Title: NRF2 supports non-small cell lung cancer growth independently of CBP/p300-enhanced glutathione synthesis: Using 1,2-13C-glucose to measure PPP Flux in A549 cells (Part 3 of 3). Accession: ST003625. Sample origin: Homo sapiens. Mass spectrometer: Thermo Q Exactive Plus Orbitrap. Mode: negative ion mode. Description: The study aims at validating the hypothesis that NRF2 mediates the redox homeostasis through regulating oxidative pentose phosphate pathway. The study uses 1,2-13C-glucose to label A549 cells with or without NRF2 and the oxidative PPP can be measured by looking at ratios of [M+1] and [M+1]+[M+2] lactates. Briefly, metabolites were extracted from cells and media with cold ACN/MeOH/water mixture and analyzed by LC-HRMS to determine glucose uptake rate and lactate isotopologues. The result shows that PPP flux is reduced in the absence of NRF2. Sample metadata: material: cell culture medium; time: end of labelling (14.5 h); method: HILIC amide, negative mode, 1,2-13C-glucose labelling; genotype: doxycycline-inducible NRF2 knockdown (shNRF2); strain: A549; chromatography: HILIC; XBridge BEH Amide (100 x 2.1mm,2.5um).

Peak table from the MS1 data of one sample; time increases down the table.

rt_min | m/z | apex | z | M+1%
6.91 | 96.968 | 1.0e6 | - | -
6.91 | 217.011 | 1.0e5 | - | -
6.91 | 155.007 | 1.0e5 | - | -
6.92 | 125.899 | 1.8e5 | - | -
6.94 | 94.979 | 1.2e6 | - | -
6.94 | 116.933 | 3.1e5 | - | -
6.94 | 61.972 | 1.7e5 | - | -
6.94 | 155.063 | 9.6e4 | - | -
6.94 | 140.985 | 2.0e5 | - | -
6.95 | 125.899 | 1.5e5 | - | -
6.96 | 116.933 | 3.5e5 | - | -
6.96 | 117.927 | 9.1e5 | - | -
6.96 | 114.935 | 7.0e5 | - | -
6.96 | 60.019 | 2.1e5 | - | -
6.96 | 169.876 | 9.8e4 | - | -
6.96 | 217.011 | 9.8e4 | - | -
6.97 | 125.899 | 1.7e5 | - | -
6.97 | 154.938 | 9.5e4 | - | -
7.00 | 76.969 | 1.1e5 | - | -
7.00 | 154.939 | 9.8e4 | - | -
7.00 | 135.944 | 6.5e5 | - | -
7.00 | 116.933 | 3.4e5 | - | -
7.01 | 125.899 | 1.7e5 | - | -
7.01 | 155.064 | 8.7e4 | - | -
7.03 | 116.933 | 3.3e5 | - | -
7.03 | 155.007 | 8.4e4 | - | -
7.03 | 294.942 | 7.1e4 | - | -
7.03 | 76.969 | 1.2e5 | - | -
7.05 | 217.011 | 1.3e5 | - | -
7.05 | 155.063 | 1.0e5 | - | -
7.06 | 189.076 | 6.8e4 | - | -
7.07 | 125.899 | 2.0e5 | - | -
7.07 | 116.933 | 3.1e5 | - | -
7.07 | 169.876 | 8.9e4 | - | -
7.10 | 135.944 | 6.7e5 | - | -
7.10 | 116.933 | 3.6e5 | - | -
7.10 | 154.938 | 9.6e4 | - | -
7.10 | 172.949 | 6.8e4 | - | -
7.11 | 154.994 | 1.2e5 | - | -
7.12 | 116.933 | 3.2e5 | - | -
7.14 | 62.003 | 2.4e5 | - | -
7.15 | 125.899 | 2.0e5 | - | -
7.15 | 134.046 | 4.0e5 | - | -
7.15 | 137.026 | 8.1e4 | - | -
7.16 | 61.019 | 1.3e5 | - | -
7.16 | 155.007 | 1.0e5 | - | -
7.18 | 154.994 | 1.3e5 | - | -
7.18 | 377.396 | 1.0e5 | - | -
7.18 | 154.940 | 6.8e4 | - | -
7.19 | 155.063 | 1.0e5 | - | -
7.19 | 331.033 | 7.2e4 | - | -
7.19 | 125.899 | 1.8e5 | - | -
7.19 | 217.011 | 1.4e5 | - | -
7.20 | 94.979 | 1.1e6 | - | -
7.22 | 94.979 | 1.2e6 | - | -
7.22 | 154.938 | 9.5e4 | - | -
7.23 | 135.944 | 7.0e5 | - | -
7.23 | 140.985 | 1.8e5 | - | -
7.23 | 125.899 | 1.4e5 | - | -
7.24 | 116.933 | 4.2e5 | - | -
7.25 | 94.979 | 1.1e6 | - | -
7.25 | 129.055 | 3.5e5 | - | -
7.26 | 125.899 | 1.7e5 | - | -
7.26 | 155.063 | 9.8e4 | - | -
7.27 | 135.944 | 7.0e5 | - | -
7.27 | 155.008 | 9.7e4 | - | -
7.29 | 136.990 | 4.8e5 | - | -
7.29 | 155.007 | 1.0e5 | - | -
7.29 | 94.979 | 1.1e6 | - | -
7.29 | 154.938 | 9.7e4 | - | -
7.30 | 76.969 | 9.6e4 | - | -
7.30 | 137.026 | 7.3e4 | - | -
7.32 | 125.899 | 2.0e5 | - | -
7.33 | 94.979 | 1.2e6 | - | -
7.33 | 99.924 | 1.2e5 | - | -
7.33 | 116.933 | 4.0e5 | - | -
7.34 | 137.026 | 8.0e4 | - | -
7.34 | 60.031 | 1.4e5 | - | -
7.34 | 155.064 | 9.2e4 | - | -
7.34 | 116.968 | 6.9e4 | - | -
7.35 | 116.933 | 3.8e5 | - | -
7.35 | 140.985 | 1.8e5 | - | -
7.35 | 155.007 | 9.5e4 | - | -
7.36 | 154.939 | 8.5e4 | - | -
7.36 | 125.899 | 1.6e5 | - | -
7.38 | 116.933 | 4.0e5 | - | -
7.38 | 94.979 | 1.2e6 | - | -
7.38 | 135.944 | 7.6e5 | - | -
7.38 | 125.899 | 1.7e5 | - | -
7.38 | 383.066 | 6.8e4 | - | -
7.39 | 155.007 | 1.0e5 | - | -
7.39 | 155.063 | 1.0e5 | - | -
7.39 | 116.968 | 7.1e4 | - | -
7.41 | 94.979 | 1.2e6 | - | -
7.41 | 125.899 | 1.9e5 | - | -
7.42 | 134.046 | 3.7e5 | - | -
7.43 | 154.938 | 1.0e5 | - | -
7.43 | 116.933 | 3.7e5 | - | -
7.44 | 154.992 | 1.2e5 | - | -
7.45 | 116.933 | 3.7e5 | - | -
7.45 | 125.899 | 1.6e5 | - | -
7.46 | 94.979 | 1.3e6 | - | -
7.46 | 135.944 | 6.7e5 | - | -
7.47 | 116.968 | 7.1e4 | - | -
7.47 | 116.933 | 4.6e5 | - | -
7.47 | 155.063 | 9.2e4 | - | -
7.48 | 155.008 | 8.0e4 | - | -
7.48 | 94.979 | 1.1e6 | - | -
7.48 | 125.899 | 1.7e5 | - | -
7.50 | 76.969 | 1.1e5 | - | -
7.51 | 125.899 | 1.9e5 | - | -
7.52 | 135.944 | 6.7e5 | - | -
7.52 | 154.938 | 1.0e5 | - | -
7.53 | 217.011 | 1.2e5 | - | -
7.53 | 137.026 | 9.4e4 | - | -
7.53 | 94.979 | 1.2e6 | 1 | 3
7.53 | 125.899 | 1.8e5 | - | -
7.54 | 377.396 | 7.3e4 | - | -
7.58 | 94.979 | 1.2e6 | - | -
7.59 | 125.899 | 2.3e5 | - | -
7.60 | 116.923 | 7.6e4 | - | -
7.60 | 60.031 | 1.6e5 | - | -
7.61 | 155.063 | 1.0e5 | - | -
7.61 | 116.968 | 7.1e4 | - | -
7.61 | 94.979 | 1.2e6 | - | -
7.61 | 61.020 | 1.5e5 | - | -
7.62 | 135.944 | 7.5e5 | 1 | 4
7.62 | 155.007 | 1.0e5 | - | -
7.63 | 76.969 | 1.3e5 | - | -
7.66 | 154.938 | 1.0e5 | - | -
7.66 | 125.899 | 1.8e5 | - | -
7.66 | 217.011 | 1.2e5 | - | -
7.67 | 94.979 | 1.2e6 | - | -
7.68 | 155.007 | 1.1e5 | - | -
7.68 | 137.026 | 7.7e4 | - | -
7.69 | 94.979 | 1.3e6 | - | -
7.70 | 135.944 | 6.9e5 | - | -
7.70 | 155.063 | 9.3e4 | - | -
7.70 | 116.968 | 7.2e4 | - | -
7.70 | 142.016 | 6.8e4 | - | -
7.72 | 76.969 | 1.1e5 | - | -
7.73 | 125.899 | 2.1e5 | - | -
7.75 | 94.979 | 1.3e6 | - | -
7.75 | 135.944 | 6.6e5 | - | -
7.75 | 155.007 | 1.1e5 | - | -
7.76 | 76.969 | 1.1e5 | - | -
7.77 | 123.901 | 5.9e5 | - | -
7.77 | 60.001 | 1.5e5 | - | -
7.78 | 125.899 | 2.1e5 | - | -
7.78 | 116.933 | 4.7e5 | - | -
7.78 | 76.969 | 9.2e4 | - | -
7.79 | 116.923 | 7.4e4 | - | -
7.79 | 94.979 | 1.3e6 | - | -
7.79 | 137.026 | 8.6e4 | - | -
7.82 | 125.899 | 1.9e5 | - | -
7.82 | 155.063 | 1.0e5 | - | -
7.83 | 154.996 | 1.0e5 | - | -
7.85 | 76.969 | 1.0e5 | - | -
7.85 | 125.899 | 1.8e5 | - | -
7.85 | 99.924 | 1.1e5 | - | -
7.87 | 135.944 | 6.9e5 | - | -
7.88 | 125.899 | 2.0e5 | - | -
7.89 | 137.026 | 7.1e4 | - | -
7.89 | 154.938 | 1.1e5 | - | -
7.91 | 123.901 | 5.8e5 | - | -
7.92 | 94.979 | 1.2e6 | 1 | 3
7.92 | 137.026 | 7.3e4 | - | -
7.92 | 154.995 | 9.1e4 | - | -
7.93 | 94.979 | 1.3e6 | - | -
7.93 | 116.933 | 4.8e5 | - | -
7.93 | 125.899 | 2.5e5 | - | -
7.95 | 125.899 | 1.7e5 | - | -
7.95 | 155.063 | 9.8e4 | - | -
7.95 | 94.979 | 1.2e6 | - | -
7.95 | 135.944 | 6.9e5 | - | -
